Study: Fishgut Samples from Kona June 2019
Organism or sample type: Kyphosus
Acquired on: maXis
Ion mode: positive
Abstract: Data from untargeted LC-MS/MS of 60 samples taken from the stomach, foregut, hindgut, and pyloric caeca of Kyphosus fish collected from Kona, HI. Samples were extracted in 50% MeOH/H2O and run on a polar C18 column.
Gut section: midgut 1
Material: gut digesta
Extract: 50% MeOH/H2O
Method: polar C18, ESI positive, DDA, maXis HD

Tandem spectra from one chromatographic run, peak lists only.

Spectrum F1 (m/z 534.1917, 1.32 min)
+++ 50-100% at m/z 240.055; 369.112.
++ 10-50% at m/z 120.081; 166.086; 204.033; 222.043; 370.117; 387.123.
+ 0-10% at m/z 115.049; 136.074; 171.113; 175.073; 175.122; 176.040; 201.125; 205.038; 217.084; 223.047; 241.060; 351.101; 388.128; 531.287.

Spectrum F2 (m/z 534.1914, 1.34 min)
+++ 50-100% at m/z 222.044; 240.055; 369.113.
++ 10-50% at m/z 120.079; 166.085; 187.074; 201.124; 204.034; 387.122; 388.130.
+ 0-10% at m/z 129.101; 145.060; 156.074; 171.112; 183.110; 228.130; 241.054; 298.118; 316.144; 351.103; 370.120; 371.121.

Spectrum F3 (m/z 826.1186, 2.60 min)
+++ 50-100% at m/z 622.029.
++ 10-50% at m/z 188.071; 205.097; 623.031.
+ 0-10% at m/z 189.075.

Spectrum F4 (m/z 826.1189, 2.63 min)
+++ 50-100% at m/z 622.029.
++ 10-50% at m/z 188.071; 205.098; 623.032.
+ 0-10% at m/z 189.075.

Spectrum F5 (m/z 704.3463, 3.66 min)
+++ 50-100% at m/z 231.098.
++ 10-50% at m/z 86.097; 173.128; 201.124; 203.103; 228.134; 230.078; 232.100; 247.130; 343.162; 344.179; 361.171; 458.227; 474.254; 573.253; 704.345.
+ 0-10% at m/z 200.140; 202.082; 213.088; 229.121; 326.136; 344.151.

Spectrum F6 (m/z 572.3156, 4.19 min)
+++ 50-100% at m/z 299.110.
++ 10-50% at m/z 86.097; 201.125; 213.074.
+ 0-10% at m/z 101.072; 120.080; 136.076; 147.075; 173.130; 187.144; 195.063; 199.181; 200.140; 215.141; 227.107; 227.175; 228.134; 229.119; 229.157; 243.134; 300.113.

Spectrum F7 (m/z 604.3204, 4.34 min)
+++ 50-100% at m/z 247.111.
++ 10-50% at m/z 217.137; 245.132; 248.114.
+ 0-10% at m/z 86.097; 104.053; 172.116; 200.140; 218.141; 246.136; 249.108; 358.215; 360.195.

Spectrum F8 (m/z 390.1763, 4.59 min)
+++ 50-100% at m/z 299.140.
++ 10-50% at m/z 86.097; 271.144; 300.143; 346.192.
+ 0-10% at m/z 109.101; 120.082; 146.059; 184.073; 185.131; 197.073; 243.085; 245.128; 273.126; 285.123; 288.148; 301.150; 333.186; 343.147; 344.169; 348.209; 388.283.

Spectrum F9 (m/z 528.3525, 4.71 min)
+++ 50-100% at m/z 510.340.
++ 10-50% at m/z 236.149; 511.345; 512.322; 528.351.
+ 0-10% at m/z 84.081; 86.098; 100.112; 120.080; 131.086; 137.060; 144.100; 162.112; 184.074; 229.152; 275.203; 300.232; 429.314; 430.317; 508.207; 513.326; 526.209.

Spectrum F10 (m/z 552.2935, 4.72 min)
+++ 50-100% at m/z 184.074.
++ 10-50% at m/z 104.107; 552.293.
+ 0-10% at m/z 86.097; 125.000; 185.077; 258.111; 534.282.

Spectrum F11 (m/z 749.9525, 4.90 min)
+++ 50-100% at m/z 464.283.
++ 10-50% at m/z 339.269; 465.287.
+ 0-10% at m/z 126.022; 201.164; 208.064; 215.180; 321.259; 466.285.

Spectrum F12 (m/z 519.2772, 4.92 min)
+++ 50-100% at m/z 148.004; 486.265.
++ 10-50% at m/z 126.023; 201.164; 337.253; 462.267; 464.282; 487.269; 502.231; 503.235.
+ 0-10% at m/z 199.149; 208.065; 213.165; 215.179; 227.144; 319.243; 338.257; 339.268; 361.252; 463.269; 465.286; 504.276.

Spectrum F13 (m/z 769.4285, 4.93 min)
+++ 50-100% at m/z 464.283.
++ 10-50% at m/z 339.268; 465.290; 486.267; 502.229; 503.233; 522.289.
+ 0-10% at m/z 126.022; 148.004; 149.131; 161.132; 163.149; 201.165; 208.064; 215.181; 288.125; 340.267; 462.267; 466.284; 504.276; 520.244; 523.288.

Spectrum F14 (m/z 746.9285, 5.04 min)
+++ 50-100% at m/z 480.278.
++ 10-50% at m/z 126.022; 337.253; 355.264; 462.267; 481.281; 498.288.
+ 0-10% at m/z 319.242; 338.256; 356.267; 463.272; 482.279; 499.291.

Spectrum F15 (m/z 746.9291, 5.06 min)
+++ 50-100% at m/z 480.278.
++ 10-50% at m/z 126.022; 337.253; 355.264; 462.268; 481.281; 498.288.
+ 0-10% at m/z 319.243; 338.256; 356.266; 463.270; 482.279; 499.292.

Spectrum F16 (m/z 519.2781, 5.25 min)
+++ 50-100% at m/z 148.004; 486.265.
++ 10-50% at m/z 201.164; 339.269; 464.284; 465.286; 487.269; 502.230; 503.233; 504.273.
+ 0-10% at m/z 126.022; 161.132; 175.148; 208.063; 215.180; 288.128; 302.142; 321.257; 340.272; 361.251; 466.285; 505.279.

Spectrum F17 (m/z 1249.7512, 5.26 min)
+++ 50-100% at m/z 464.284.
++ 10-50% at m/z 465.287; 482.294; 500.305; 999.601.
+ 0-10% at m/z 466.285; 483.297; 501.308; 1000.603; 1001.604.

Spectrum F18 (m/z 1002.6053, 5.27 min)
+++ 50-100% at m/z 464.284.
++ 10-50% at m/z 465.287; 482.294.
+ 0-10% at m/z 466.285; 483.297; 500.304.

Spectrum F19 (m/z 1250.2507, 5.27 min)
+++ 50-100% at m/z 464.284.
++ 10-50% at m/z 465.287; 482.294; 500.304; 999.599.
+ 0-10% at m/z 466.284; 483.297; 501.307; 1000.602; 1001.603.

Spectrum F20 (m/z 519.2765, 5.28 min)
+++ 50-100% at m/z 148.004; 486.266.
++ 10-50% at m/z 339.270; 464.283; 465.286; 487.266; 502.230; 504.276.
+ 0-10% at m/z 126.022; 161.133; 175.148; 201.163; 208.064; 215.180; 321.258; 340.272; 361.251; 466.285; 503.234; 505.277.

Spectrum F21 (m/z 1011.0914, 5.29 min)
+++ 50-100% at m/z 464.283; 522.286.
++ 10-50% at m/z 465.287; 482.294; 486.266; 504.276; 523.290.
+ 0-10% at m/z 466.285; 483.298; 487.270; 500.305; 505.281; 524.287.

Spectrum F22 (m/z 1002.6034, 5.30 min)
+++ 50-100% at m/z 464.284.
++ 10-50% at m/z 465.287; 482.294.
+ 0-10% at m/z 466.285; 483.297; 500.304.

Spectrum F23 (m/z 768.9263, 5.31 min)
+++ 50-100% at m/z 464.283.
++ 10-50% at m/z 465.285; 486.265; 502.230; 504.276; 522.286.
+ 0-10% at m/z 126.022; 148.006; 175.148; 184.074; 201.165; 208.065; 321.256; 339.268; 340.269; 466.288; 482.289; 487.267; 503.236; 505.275; 520.239.

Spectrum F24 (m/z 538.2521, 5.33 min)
+++ 50-100% at m/z 538.252.
++ 10-50% at m/z 520.239.
+ 0-10% at m/z 155.071; 156.076; 184.074; 342.250; 361.236; 502.231; 503.229; 504.242; 518.344; 521.243; 522.244; 524.359; 536.234.

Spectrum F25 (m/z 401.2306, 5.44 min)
+++ 50-100% at m/z 401.231.
++ 10-50% at m/z 131.085.
+ 0-10% at m/z 95.087; 105.070; 119.084; 133.101; 135.082; 141.070; 143.087; 145.102; 147.080; 149.098; 154.079; 155.085; 157.104; 159.117; 169.101; 184.071; 197.132; 199.149; 236.148; 399.211.

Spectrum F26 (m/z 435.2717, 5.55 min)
+++ 50-100% at m/z 435.272.
++ 10-50% at m/z 433.317.
+ 0-10% at m/z 95.087; 116.072; 121.101; 145.100; 147.116; 158.092; 173.097; 173.136; 175.121; 215.141; 306.233; 433.221.

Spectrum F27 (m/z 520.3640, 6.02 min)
+++ 50-100% at m/z 184.074.
++ 10-50% at m/z 104.107; 518.325; 520.364.
+ 0-10% at m/z 86.097; 125.000; 185.077; 236.150; 500.313.

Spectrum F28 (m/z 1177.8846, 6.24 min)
+++ 50-100% at m/z 357.279.
++ 10-50% at m/z 358.283; 375.290.
+ 0-10% at m/z 339.269; 359.286.

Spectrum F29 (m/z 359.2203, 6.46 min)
+++ 50-100% at m/z 359.218.
++ 10-50% at m/z 129.071; 143.085.
+ 0-10% at m/z 81.070; 105.070; 107.086; 115.056; 119.087; 131.088; 133.099; 135.118; 155.083; 161.137; 169.101; 183.117; 184.074; 197.130; 209.133; 357.198.

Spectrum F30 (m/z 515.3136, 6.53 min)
+++ 50-100% at m/z 459.249.
++ 10-50% at m/z 104.107; 146.982; 313.275; 460.252.
+ 0-10% at m/z 86.097; 314.278; 415.222; 513.304.

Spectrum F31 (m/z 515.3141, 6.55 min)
+++ 50-100% at m/z 459.249.
++ 10-50% at m/z 104.107; 146.982; 313.274; 460.252.
+ 0-10% at m/z 86.097; 513.303.

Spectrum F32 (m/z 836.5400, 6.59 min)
+++ 50-100% at m/z 459.249; 518.322.
++ 10-50% at m/z 104.107; 460.252; 519.325.
+ 0-10% at m/z 520.327.

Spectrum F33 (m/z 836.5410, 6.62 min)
+++ 50-100% at m/z 459.249; 518.321.
++ 10-50% at m/z 104.107; 460.252; 519.325.
+ 0-10% at m/z 520.264; 520.327.

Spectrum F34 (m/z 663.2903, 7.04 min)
+++ 50-100% at m/z 337.275.
++ 10-50% at m/z 155.011; 338.277.
+ 0-10% at m/z 95.086; 98.985; 173.021; 211.036; 229.049; 234.978; 339.279; 341.209; 343.224.

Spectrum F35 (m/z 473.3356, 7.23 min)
+++ 50-100% at m/z 360.252.
++ 10-50% at m/z 361.255; 473.334.
+ 0-10% at m/z 120.082.

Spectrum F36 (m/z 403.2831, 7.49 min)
+++ 50-100% at m/z 403.283.
++ 10-50% at m/z 318.179.
+ 0-10% at m/z 137.045; 145.103; 147.043; 375.247; 401.230; 401.273.

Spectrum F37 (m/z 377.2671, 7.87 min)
+++ 50-100% at m/z 120.081.
++ 10-50% at m/z 121.085; 166.087; 377.266.
+ 0-10% at m/z 103.053; 131.048; 167.090.

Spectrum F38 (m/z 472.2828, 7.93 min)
+++ 50-100% at m/z 472.282.
++ 10-50% at m/z 188.068; 470.267.
+ 0-10% at m/z 136.076; 142.062; 189.069; 209.127; 325.214.

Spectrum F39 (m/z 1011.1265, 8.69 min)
+++ 50-100% at m/z 681.413.
++ 10-50% at m/z 682.417; 683.421.

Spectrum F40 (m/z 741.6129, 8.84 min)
+++ 50-100% at m/z 741.613.
++ 10-50% at m/z 184.073; 380.317.
+ 0-10% at m/z 116.071; 168.078; 185.078; 186.081; 265.251; 381.322; 382.326; 439.388; 440.396; 681.485.

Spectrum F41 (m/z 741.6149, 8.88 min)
+++ 50-100% at m/z 741.614.
++ 10-50% at m/z 184.074; 380.316.
+ 0-10% at m/z 116.070; 146.981; 168.079; 185.080; 265.253; 381.321; 382.320; 398.327; 439.389; 440.394; 681.484.

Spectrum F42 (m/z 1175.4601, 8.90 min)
+++ 50-100% at m/z 587.229; 589.244.
++ 10-50% at m/z 588.233; 590.248.
+ 0-10% at m/z 591.251.

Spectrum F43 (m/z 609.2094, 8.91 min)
+++ 50-100% at m/z 609.212.
++ 10-50% at m/z 533.189; 550.260; 606.414; 607.418.
+ 0-10% at m/z 184.075; 184.889; 334.243; 349.261; 350.262; 353.246; 534.198; 535.199; 536.221; 537.221; 539.235; 551.253; 565.236; 607.285.

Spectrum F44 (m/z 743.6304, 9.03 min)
+++ 50-100% at m/z 184.074; 743.630.
++ 10-50% at m/z 116.071; 380.317; 381.322; 741.613.
+ 0-10% at m/z 86.096; 146.982; 168.078; 185.077; 196.073; 265.253; 439.390; 440.393; 605.552; 681.484.

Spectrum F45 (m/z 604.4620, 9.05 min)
+++ 50-100% at m/z 348.258.
++ 10-50% at m/z 124.006; 184.074; 239.198; 334.242; 349.260; 366.273; 586.452; 587.456.
+ 0-10% at m/z 104.106; 240.204; 256.226; 266.285; 267.285; 350.264; 499.212; 501.229; 588.437; 601.442; 602.566.

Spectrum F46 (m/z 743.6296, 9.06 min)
+++ 50-100% at m/z 184.073; 380.316; 743.631.
++ 10-50% at m/z 116.071; 381.319; 741.616.
+ 0-10% at m/z 146.979; 168.080; 185.078; 196.072; 265.252; 398.325; 439.389; 440.394; 605.554; 681.414; 682.416; 740.565.

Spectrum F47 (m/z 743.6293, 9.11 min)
+++ 50-100% at m/z 184.074; 380.318; 743.629.
++ 10-50% at m/z 439.389.
+ 0-10% at m/z 116.070; 121.102; 168.079; 185.077; 196.074; 265.252; 381.320; 398.327; 440.393; 606.412; 683.421; 740.550; 741.614.

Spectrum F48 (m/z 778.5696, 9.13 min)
+++ 50-100% at m/z 184.073.
++ 10-50% at m/z 146.982; 168.079; 584.525; 599.499; 602.535; 723.498.
+ 0-10% at m/z 282.276; 296.301; 389.306; 566.516; 577.526; 585.529; 603.542.

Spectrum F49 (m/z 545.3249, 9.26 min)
+++ 50-100% at m/z 545.324.
+ 0-10% at m/z 197.081; 465.306; 466.242; 543.419.

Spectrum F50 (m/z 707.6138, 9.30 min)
+++ 50-100% at m/z 184.074; 365.303.
++ 10-50% at m/z 366.304.
+ 0-10% at m/z 185.075; 186.080; 284.296; 367.315; 510.488; 511.495; 705.465.

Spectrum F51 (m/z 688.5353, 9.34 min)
+++ 50-100% at m/z 264.268.
++ 10-50% at m/z 184.074; 252.269; 265.274; 282.280; 490.460; 491.465; 508.472.
+ 0-10% at m/z 95.085; 244.227; 253.269; 469.229; 478.463; 492.480; 502.497; 509.474; 520.505; 670.519; 671.530; 685.444; 685.582; 686.454.

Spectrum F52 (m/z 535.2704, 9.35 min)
+++ 50-100% at m/z 535.273.
++ 10-50% at m/z 533.254.
+ 0-10% at m/z 123.042; 179.108; 282.285; 445.230; 451.265; 460.267; 461.261; 463.281; 476.265; 477.254; 505.256; 506.238; 518.228; 532.239; 533.424.

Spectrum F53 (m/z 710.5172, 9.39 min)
+++ 50-100% at m/z 710.516.
++ 10-50% at m/z 184.075.
+ 0-10% at m/z 86.097; 185.077; 367.321; 512.326; 707.460; 707.580; 708.462; 708.964.

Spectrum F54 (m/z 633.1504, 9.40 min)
+++ 50-100% at m/z 633.150.
+ 0-10% at m/z 223.064; 224.066; 226.948; 321.246; 357.069; 358.068; 361.027; 372.110; 631.461.

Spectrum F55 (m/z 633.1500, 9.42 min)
+++ 50-100% at m/z 633.150.
+ 0-10% at m/z 223.065; 225.045; 285.009; 287.008; 299.064; 301.066; 321.241; 355.071; 356.073; 357.068; 358.071; 631.436; 631.473.

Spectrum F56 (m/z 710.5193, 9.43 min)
+++ 50-100% at m/z 184.074.
++ 10-50% at m/z 185.076; 708.460; 708.962; 710.519.
+ 0-10% at m/z 367.318; 655.472.

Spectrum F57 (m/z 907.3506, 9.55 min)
+++ 50-100% at m/z 907.349.
++ 10-50% at m/z 283.020.
+ 0-10% at m/z 184.074; 284.023; 305.983; 341.304; 443.252; 627.535; 628.535; 629.539; 649.517; 650.524.

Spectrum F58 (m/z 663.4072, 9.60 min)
+++ 50-100% at m/z 184.074; 663.408.
++ 10-50% at m/z 606.411.
+ 0-10% at m/z 121.102; 279.162; 285.247; 396.210; 607.355; 620.424; 660.427; 661.440.

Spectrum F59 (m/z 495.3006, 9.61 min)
+++ 50-100% at m/z 495.300.
++ 10-50% at m/z 184.075; 184.887.
+ 0-10% at m/z 104.108; 493.228; 493.277.

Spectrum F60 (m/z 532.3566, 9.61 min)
+++ 50-100% at m/z 532.357.
++ 10-50% at m/z 488.350; 495.295; 529.220; 530.228.
+ 0-10% at m/z 90.979; 184.891; 443.213; 444.225; 456.237; 457.234; 458.248; 460.262; 518.235.
